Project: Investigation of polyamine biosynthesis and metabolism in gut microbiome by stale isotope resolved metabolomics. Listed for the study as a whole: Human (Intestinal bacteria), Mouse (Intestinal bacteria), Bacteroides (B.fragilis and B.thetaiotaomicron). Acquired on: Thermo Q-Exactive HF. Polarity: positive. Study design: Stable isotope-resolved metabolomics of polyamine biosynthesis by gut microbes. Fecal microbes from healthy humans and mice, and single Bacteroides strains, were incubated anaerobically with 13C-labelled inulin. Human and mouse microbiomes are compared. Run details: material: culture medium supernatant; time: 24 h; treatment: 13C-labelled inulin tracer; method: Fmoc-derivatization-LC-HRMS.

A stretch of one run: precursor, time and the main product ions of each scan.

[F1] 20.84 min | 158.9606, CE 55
50.6117|812
50.7682|694
53.5961|931
66.5010|831
103.5984|999
106.3644|793
115.8962|895
118.8541|979

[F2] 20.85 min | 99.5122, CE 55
53.0079|891
61.9659|999
62.9976|916
64.0921|906
68.9693|927
72.0222|872
80.9739|999
84.9385|889
86.1194|906
89.9187|917

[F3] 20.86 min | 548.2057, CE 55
83.2569|995
97.5795|897
103.2307|971
116.1070|953
150.4300|969
184.7721|857
342.5020|988
345.3307|999

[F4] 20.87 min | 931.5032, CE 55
86.9902|845
120.1467|957
128.8801|762
215.8777|843
228.0084|896
261.9519|999
331.7743|844

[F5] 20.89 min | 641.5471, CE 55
321.2050|999
429.8381|913
491.2426|970
513.7012|921
637.3367|915

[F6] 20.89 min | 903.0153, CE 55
205.9114|801
225.1652|807
502.0499|999
524.4211|907
704.3744|937

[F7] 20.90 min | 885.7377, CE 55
92.1008|756
226.1613|999
349.2659|787
581.3444|834

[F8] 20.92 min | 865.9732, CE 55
89.9577|639
118.8877|694
156.1335|738
216.0242|801
266.7331|959
512.2805|887
702.2464|999
789.9788|830

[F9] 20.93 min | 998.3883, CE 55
79.0759|668
120.9285|786
129.1302|870
186.8918|741
398.3152|794
409.3587|999
446.3621|819
647.9742|912

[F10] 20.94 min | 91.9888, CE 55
71.8344|999
75.2060|966

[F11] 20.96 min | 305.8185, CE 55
52.5310|758
54.1212|892
54.3848|822
71.7234|788
117.2827|999
177.1570|858
213.3989|822
215.6071|921
237.8104|948
246.4131|994

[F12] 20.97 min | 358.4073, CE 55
63.9733|898
206.0285|801
306.0104|996
328.3336|999
